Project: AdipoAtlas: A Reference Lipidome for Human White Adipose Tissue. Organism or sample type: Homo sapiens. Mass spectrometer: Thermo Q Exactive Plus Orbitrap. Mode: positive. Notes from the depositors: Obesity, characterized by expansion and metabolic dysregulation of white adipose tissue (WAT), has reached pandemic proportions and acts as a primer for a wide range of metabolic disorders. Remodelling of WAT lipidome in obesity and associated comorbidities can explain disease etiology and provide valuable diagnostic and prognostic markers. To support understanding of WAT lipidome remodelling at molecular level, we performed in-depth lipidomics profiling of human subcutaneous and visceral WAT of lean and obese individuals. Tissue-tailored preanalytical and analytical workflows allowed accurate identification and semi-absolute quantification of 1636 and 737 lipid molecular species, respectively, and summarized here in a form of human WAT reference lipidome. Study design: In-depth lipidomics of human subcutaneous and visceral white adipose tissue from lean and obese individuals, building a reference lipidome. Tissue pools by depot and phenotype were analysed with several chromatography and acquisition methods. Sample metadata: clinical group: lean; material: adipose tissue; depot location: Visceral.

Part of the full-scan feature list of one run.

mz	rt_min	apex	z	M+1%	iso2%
199.002	7.00	7.2e6	-	-	-
181.029	7.00	6.1e6	-	-	-
163.098	7.05	4.4e6	-	-	-
540.331	7.14	4.0e6	2	53	-
214.090	7.19	6.1e7	-	-	-
314.181	7.28	3.0e7	1	12	1
319.137	7.28	1.7e7	1	13	1
297.155	7.28	8.3e6	1	12	-
181.029	7.28	6.6e6	-	-	-
341.119	7.28	4.9e6	1	14	-
540.331	7.28	4.6e6	2	55	-
214.090	7.30	6.0e7	-	-	-
158.027	7.31	4.7e6	-	-	-
163.098	7.32	4.5e6	1	8	-
314.181	7.34	2.5e7	1	13	1
199.002	7.35	6.7e6	1	6	-
297.155	7.35	6.5e6	-	-	-
181.029	7.35	6.2e6	-	-	-
198.186	7.35	5.7e6	-	-	-
540.331	7.35	4.3e6	2	55	-
214.090	7.41	5.6e7	-	-	-
163.098	7.46	4.3e6	1	10	-
199.002	7.50	4.7e6	-	-	-
163.098	7.54	4.5e6	1	9	-
199.002	7.58	6.4e6	1	7	39
181.029	7.58	5.8e6	1	7	-
562.344	7.58	4.4e6	2	60	-
540.331	7.63	4.0e6	2	52	-
214.090	7.66	5.1e7	-	-	-
835.667	7.70	4.6e6	1	53	12
181.029	7.70	4.5e6	-	-	-
733.623	7.70	3.8e6	1	48	13
158.027	7.73	6.7e6	-	-	-
813.685	7.76	5.5e7	1	52	13
705.591	7.76	1.5e7	1	42	10
811.670	7.76	1.3e7	1	52	-
785.654	7.76	1.0e7	1	51	-
799.670	7.76	6.1e6	1	47	-
835.667	7.76	5.2e6	1	53	11
181.029	7.76	4.4e6	1	6	-
562.344	7.76	4.1e6	2	55	-
158.027	7.79	4.0e6	-	-	-
214.090	7.83	7.0e7	-	-	-
158.027	7.83	6.1e6	-	-	-
163.098	7.83	4.2e6	1	9	-
738.647	7.86	2.2e7	1	45	11
757.622	7.86	5.2e6	-	-	-
199.001	7.86	4.1e6	-	-	-
199.001	7.90	4.3e6	-	-	-
787.669	7.91	2.7e7	1	50	13
759.638	7.91	2.5e7	1	47	11
815.701	7.91	9.3e6	1	47	13
801.685	7.91	6.5e6	1	52	13
358.207	7.94	2.1e7	1	15	-
729.591	7.94	9.1e6	1	46	-
731.606	7.98	5.1e7	1	46	11
199.001	7.98	5.4e6	-	-	-
181.029	7.98	4.8e6	-	-	-
717.591	7.99	7.1e6	1	44	10
726.560	8.00	3.8e6	-	-	-
158.027	8.02	5.3e6	-	-	-
163.098	8.02	4.9e6	1	8	-
214.090	8.03	6.1e7	-	-	-
198.185	8.04	5.9e6	-	-	-
703.575	8.04	2.0e8	1	43	10
701.560	8.04	1.3e7	1	44	-
725.557	8.04	7.9e6	1	41	-
184.073	8.06	4.5e6	1	7	-
689.560	8.10	1.0e7	1	45	-
562.344	8.10	3.9e6	2	55	-
675.544	8.13	3.0e7	1	40	9
426.358	8.13	6.0e6	1	26	-
584.357	8.15	5.9e6	2	54	-
198.186	8.15	5.5e6	-	-	-
181.029	8.15	4.9e6	1	6	-
199.001	8.15	4.3e6	1	7	41
647.513	8.21	3.6e7	1	38	8
669.495	8.21	4.5e6	1	38	6
214.090	8.23	6.4e7	-	-	-
403.361	8.27	7.7e6	1	25	3
524.372	8.32	6.2e6	1	28	4
529.400	8.33	1.8e7	1	27	4
480.346	8.33	8.2e6	1	26	4
522.356	8.33	5.9e6	1	28	4
214.090	8.38	6.4e7	-	-	-
381.368	8.42	8.8e6	1	21	3
520.341	8.42	8.3e6	1	27	3
181.029	8.42	6.9e6	1	7	-
199.002	8.42	5.5e6	-	-	-
163.098	8.44	4.7e6	1	8	-
496.340	8.47	1.9e7	1	27	4
584.357	8.47	5.0e6	2	61	-
544.340	8.48	6.8e6	1	30	-
407.189	8.51	4.5e6	1	16	2
402.234	8.52	1.5e7	1	17	2
546.354	8.52	4.6e6	1	27	4
524.372	8.53	3.3e7	1	28	4
529.400	8.58	1.1e8	1	29	4
522.356	8.58	3.7e7	1	28	4
551.382	8.58	1.0e7	1	28	4
528.394	8.58	7.1e6	-	-	-
606.370	8.58	6.6e6	2	58	-
199.001	8.58	5.0e6	-	-	-
198.186	8.59	6.1e6	-	-	-
214.090	8.61	7.1e7	-	-	-
158.027	8.61	6.7e6	-	-	-
520.341	8.62	1.6e7	1	28	-
163.098	8.65	5.6e6	1	9	-
520.340	8.66	3.0e7	1	28	4
529.400	8.66	1.6e7	1	29	-
522.356	8.66	5.4e6	1	30	-
606.370	8.66	4.4e6	2	62	-
496.340	8.68	9.7e7	1	26	4
518.323	8.70	8.4e6	1	27	-
181.029	8.73	5.3e6	1	7	-
628.383	8.73	3.9e6	2	64	-
494.325	8.73	3.8e6	1	25	-
628.384	8.81	5.1e6	2	61	-
198.186	8.81	6.4e6	-	-	-
181.029	8.81	5.4e6	1	7	-
606.371	8.81	5.4e6	2	60	-
199.002	8.81	4.6e6	1	6	41
214.090	8.84	5.2e7	-	-	-
214.090	8.87	6.5e7	-	-	-
163.098	8.87	4.0e6	1	9	-
181.029	8.89	4.9e6	-	-	-
606.370	8.89	4.7e6	2	64	-
628.384	8.93	4.3e6	2	63	-
214.090	8.94	6.4e7	-	-	-
446.260	8.97	7.8e6	1	20	3
446.260	9.05	4.4e6	1	19	-
628.383	9.05	4.1e6	-	-	-
181.029	9.13	5.5e6	1	7	-
650.397	9.13	3.8e6	2	64	-
214.090	9.13	7.7e7	-	-	-
650.397	9.17	4.6e6	2	59	-
628.384	9.19	4.9e6	-	-	-
199.002	9.19	4.6e6	-	-	-
181.029	9.25	5.5e6	-	-	-
650.397	9.25	4.2e6	2	66	-
291.236	9.25	5.9e6	1	14	-
628.384	9.25	5.4e6	2	63	-
214.090	9.28	5.6e7	-	-	-
214.090	9.35	5.8e7	-	-	-
650.397	9.41	5.2e6	-	-	-
628.384	9.41	4.3e6	2	65	-
490.287	9.48	6.8e6	1	22	4
181.029	9.49	6.4e6	-	-	-
214.090	9.57	5.7e7	-	-	-
214.090	9.64	5.6e7	-	-	-
214.090	9.68	5.4e7	-	-	-
650.397	9.70	5.4e6	2	59	-
199.002	9.70	4.5e6	-	-	-
672.410	9.70	3.8e6	2	64	-
158.027	9.72	6.4e6	-	-	-
163.098	9.72	5.0e6	1	9	-
214.090	9.88	7.0e7	-	-	-
181.029	9.89	7.4e6	1	7	-
534.313	9.90	4.4e6	1	25	4
199.001	9.92	4.7e6	1	7	41
235.238	9.93	3.7e7	1	13	-
181.029	9.93	6.2e6	-	-	-
198.186	9.93	6.1e6	-	-	-
214.090	9.94	6.5e7	-	-	-
235.238	10.00	3.7e7	1	14	-
158.027	10.02	4.4e6	-	-	-
235.238	10.03	2.6e7	1	12	-
672.410	10.03	4.1e6	2	64	-
214.090	10.08	6.3e7	-	-	-
214.090	10.13	6.5e7	-	-	-
163.098	10.13	3.8e6	1	10	-
199.002	10.15	4.5e6	-	-	-
214.090	10.24	5.8e7	-	-	-
214.090	10.35	5.1e7	-	-	-
214.090	10.38	7.2e7	-	-	-
158.027	10.38	6.5e6	1	7	5
214.090	10.58	7.2e7	-	-	-
214.090	10.61	7.5e7	-	-	-
158.027	10.61	6.4e6	1	6	-
199.002	10.68	4.6e6	-	-	-
181.029	10.79	6.4e6	-	-	-
181.029	10.87	6.2e6	1	7	-
214.090	10.90	6.6e7	-	-	-
181.029	10.97	5.3e6	-	-	-
214.090	10.98	6.0e7	-	-	-
181.029	11.03	7.4e6	1	6	-
199.002	11.03	4.4e6	1	7	41
214.090	11.04	7.3e7	-	-	-
214.090	11.09	6.3e7	-	-	-
181.029	11.15	6.7e6	-	-	-
199.002	11.27	4.3e6	-	-	-
214.090	11.29	6.4e7	-	-	-
214.090	11.35	6.6e7	-	-	-
158.027	11.35	4.5e6	-	-	-
204.123	11.39	4.7e6	1	10	-
199.002	11.49	4.6e6	1	7	38
181.029	11.51	6.3e6	1	6	-
181.029	11.61	5.5e6	-	-	-
199.002	11.64	4.2e6	-	-	-
214.090	11.67	7.5e7	-	-	-
